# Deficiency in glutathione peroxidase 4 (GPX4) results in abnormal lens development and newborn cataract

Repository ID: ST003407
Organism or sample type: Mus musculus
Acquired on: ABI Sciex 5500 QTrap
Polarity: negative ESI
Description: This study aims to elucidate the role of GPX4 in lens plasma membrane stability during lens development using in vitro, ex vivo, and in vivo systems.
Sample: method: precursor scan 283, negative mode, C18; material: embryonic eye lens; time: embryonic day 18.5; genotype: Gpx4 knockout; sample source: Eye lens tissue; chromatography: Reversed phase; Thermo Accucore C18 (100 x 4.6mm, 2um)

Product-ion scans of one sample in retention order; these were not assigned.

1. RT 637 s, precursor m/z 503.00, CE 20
peak_mz|Rel. Int.
299.00|88
318.95|92
337.06|85
339.02|215
350.96|101
358.99|171
376.91|112
378.99|157
382.98|97
394.89|86
402.94|183
414.94|150
417.01|83
422.95|195
442.90|194
462.96|259
482.92|250
502.97|999

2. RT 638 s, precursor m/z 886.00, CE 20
peak_mz|Rel. Int.
241.00|19
283.25|70
284.30|33
298.09|21
303.22|231
304.28|75
305.48|37
415.05|21
419.20|278
420.15|259
581.16|33
582.16|54
599.21|28
600.21|21
601.15|49
637.00|28
865.90|21
886.35|999

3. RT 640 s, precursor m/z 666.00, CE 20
peak_mz|Rel. Int.
321.08|222
327.08|168
347.01|159
394.03|151
441.96|265
461.93|199
497.94|185
501.95|333
525.91|213
565.90|165
585.94|179
586.15|225
605.93|344
625.92|216
645.93|444
647.91|151
665.90|999
666.38|219

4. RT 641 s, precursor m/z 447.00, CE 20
peak_mz|Rel. Int.
282.96|87
301.00|91
302.97|234
305.00|118
317.00|150
323.00|230
324.98|91
329.09|112
338.98|91
342.99|146
347.00|230
358.99|196
366.99|318
386.96|394
401.08|103
406.94|342
426.90|302
446.96|999

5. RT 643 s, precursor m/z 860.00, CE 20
peak_mz|Rel. Int.
337.02|162
417.21|171
418.01|324
418.85|189
423.94|252
431.87|126
517.91|126
535.90|162
546.90|162
631.86|144
633.94|162
655.90|198
739.83|180
753.91|117
759.95|189
780.01|153
859.91|207
860.35|999

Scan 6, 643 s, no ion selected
peak_mz|Rel. Int.
434.50|599
470.00|400
488.82|999
604.25|400

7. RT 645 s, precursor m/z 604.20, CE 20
peak_mz|Rel. Int.
302.12|177
305.01|180
306.97|265
330.97|174
371.99|221
380.01|221
399.96|218
415.99|190
419.90|224
439.99|327
459.95|177
483.93|320
523.90|290
543.93|330
563.90|320
583.95|417
603.98|999
604.34|585

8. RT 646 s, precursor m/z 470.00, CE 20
peak_mz|Rel. Int.
285.96|119
301.96|72
302.17|72
304.95|78
318.00|186
319.91|67
326.03|202
345.95|150
352.94|160
362.00|140
369.92|135
382.07|104
389.91|124
405.98|104
409.90|202
429.98|233
449.93|300
469.98|999

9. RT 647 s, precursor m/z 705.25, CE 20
peak_mz|Rel. Int.
408.93|274
437.03|302
440.95|316
478.90|316
480.97|353
500.95|381
504.86|302
520.92|274
538.94|260
540.89|288
560.92|553
564.92|372
604.93|297
624.91|497
644.89|428
664.96|237
684.86|660
704.88|999

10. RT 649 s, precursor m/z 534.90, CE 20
peak_mz|Rel. Int.
299.12|143
302.98|212
307.00|156
311.02|190
322.99|145
327.00|180
330.99|220
350.99|178
370.96|188
391.00|445
410.93|325
414.95|145
434.93|344
454.93|304
474.92|387
494.90|293
514.92|590
534.90|999

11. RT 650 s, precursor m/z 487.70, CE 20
peak_mz|Rel. Int.
304.04|281
324.00|356
339.96|137
341.99|165
343.99|219
346.05|126
348.04|126
364.01|160
367.98|130
383.98|139
387.95|195
403.98|155
407.98|347
423.90|132
427.96|409
447.89|293
467.94|284
487.91|999

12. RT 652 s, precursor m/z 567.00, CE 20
peak_mz|Rel. Int.
362.98|148
377.00|178
378.94|237
382.99|231
402.98|287
422.91|247
426.95|221
439.00|158
442.93|171
446.95|287
458.89|139
466.94|333
486.92|267
506.90|409
526.90|363
527.15|152
546.88|326
566.91|999

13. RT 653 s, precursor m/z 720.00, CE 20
peak_mz|Rel. Int.
317.00|385
342.98|299
361.14|321
382.95|390
401.07|316
438.98|327
491.88|373
506.00|339
515.94|528
535.93|333
555.95|344
571.93|321
579.94|500
619.95|396
639.88|333
659.90|379
699.90|459
719.88|999

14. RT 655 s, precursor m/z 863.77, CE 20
peak_mz|Rel. Int.
172.61|511
305.85|599
360.95|555
392.94|355
453.96|843
523.87|333
547.80|400
553.89|400
569.95|710
578.81|444
579.93|666
588.04|888
640.03|377
659.93|910
679.90|955
759.91|577
863.42|999
863.87|799

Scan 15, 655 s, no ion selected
peak_mz|Rel. Int.
489.00|999
646.29|999

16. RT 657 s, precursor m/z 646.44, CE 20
peak_mz|Rel. Int.
304.97|64
310.92|27
348.97|25
360.03|31
382.95|47
414.90|63
422.92|25
442.96|37
462.94|85
473.21|999
473.84|92
480.83|25
487.08|31
502.95|31
507.00|27
606.92|94
626.86|42
630.15|37

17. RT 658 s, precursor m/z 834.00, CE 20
peak_mz|Rel. Int.
336.08|575
423.99|283
461.85|300
474.01|333
503.91|283
514.02|300
550.00|283
566.00|450
591.96|291
629.85|491
671.90|483
673.92|400
689.89|616
733.94|500
773.89|508
793.87|583
813.87|799
833.90|999

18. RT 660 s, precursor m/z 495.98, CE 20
peak_mz|Rel. Int.
199.03|422
219.01|274
238.95|401
259.00|197
303.03|239
320.01|225
340.06|211
347.98|225
351.95|450
372.04|211
387.94|141
389.98|197
411.95|169
415.94|514
435.92|176
455.96|246
475.91|485
495.91|999

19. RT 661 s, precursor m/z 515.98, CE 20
peak_mz|Rel. Int.
303.98|160
312.02|187
332.00|247
342.04|107
352.00|452
359.98|114
369.95|108
371.97|200
375.95|152
391.94|212
395.95|241
415.94|195
435.91|251
455.97|385
475.96|283
495.97|432
515.93|999
516.28|333

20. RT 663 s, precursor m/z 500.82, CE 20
peak_mz|Rel. Int.
307.06|128
316.95|216
327.04|108
332.96|157
337.06|196
352.90|120
357.00|255
376.95|204
396.97|150
400.93|309
412.92|103
414.89|101
420.94|292
436.91|118
440.92|408
460.93|233
480.92|425
500.91|999

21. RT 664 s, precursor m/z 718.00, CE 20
peak_mz|Rel. Int.
358.11|400
382.04|388
454.06|458
467.90|388
473.94|540
528.05|435
549.80|458
551.93|411
553.87|411
577.94|576
589.95|388
596.00|529
597.94|376
609.90|482
617.94|494
677.88|999
697.89|917
717.91|881

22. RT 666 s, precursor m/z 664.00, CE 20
peak_mz|Rel. Int.
317.99|130
374.02|142
376.07|136
391.05|118
399.96|171
439.98|124
451.96|118
459.90|230
479.90|142
491.16|118
497.98|165
499.93|118
543.92|219
559.87|219
563.89|165
583.96|301
623.95|160
663.89|999

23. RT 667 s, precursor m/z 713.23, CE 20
peak_mz|Rel. Int.
253.35|382
311.00|372
349.01|294
352.94|372
418.93|323
425.04|382
433.00|313
460.00|588
486.91|323
488.94|676
490.91|294
508.93|598
553.04|313
606.90|264
632.90|284
652.95|264
692.94|304
712.93|999

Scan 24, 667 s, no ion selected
peak_mz|Rel. Int.
411.29|166
440.00|222
567.50|222
608.20|444
767.00|999

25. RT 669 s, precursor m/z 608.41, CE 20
peak_mz|Rel. Int.
283.26|789
283.59|98
292.25|278
310.95|44
341.99|62
376.96|46
380.91|54
404.94|66
435.07|58
435.24|85
444.93|66
464.86|50
528.01|52
528.99|58
548.87|89
562.16|999
588.88|66
608.12|598

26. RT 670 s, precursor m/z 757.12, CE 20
peak_mz|Rel. Int.
368.95|679
382.93|839
424.95|579
435.99|679
458.96|599
492.87|779
502.97|819
510.93|659
512.96|879
528.97|599
548.95|899
596.92|919
612.90|959
693.05|599
696.91|619
716.80|999
737.00|899
756.86|959

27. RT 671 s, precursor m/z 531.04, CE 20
peak_mz|Rel. Int.
316.97|223
319.01|216
327.00|201
343.00|181
346.99|630
355.02|171
366.97|470
370.99|186
387.00|349
404.95|241
410.90|301
430.91|296
450.92|422
466.90|181
470.90|464
490.97|354
510.94|507
530.91|999

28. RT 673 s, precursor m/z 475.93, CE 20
peak_mz|Rel. Int.
172.10|95
215.14|86
303.99|82
305.00|76
308.05|76
311.95|69
331.96|86
352.04|73
356.03|115
370.00|82
372.05|95
375.96|115
392.05|112
395.93|140
415.96|279
435.94|312
455.98|357
475.99|999

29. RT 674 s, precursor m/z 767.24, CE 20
peak_mz|Rel. Int.
368.92|441
379.99|350
478.95|415
485.27|467
502.95|779
526.95|441
530.87|649
550.99|506
562.92|493
580.94|454
582.94|493
606.84|571
640.93|376
666.91|895
726.88|415
746.88|402
766.91|999
767.45|441

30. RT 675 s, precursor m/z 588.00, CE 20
peak_mz|Rel. Int.
300.07|130
331.01|130
332.11|146
364.01|219
379.91|134
383.96|235
399.93|126
401.93|134
403.91|130
423.95|240
463.95|150
467.89|183
487.97|171
507.91|349
527.92|414
547.90|300
567.91|463
587.88|999
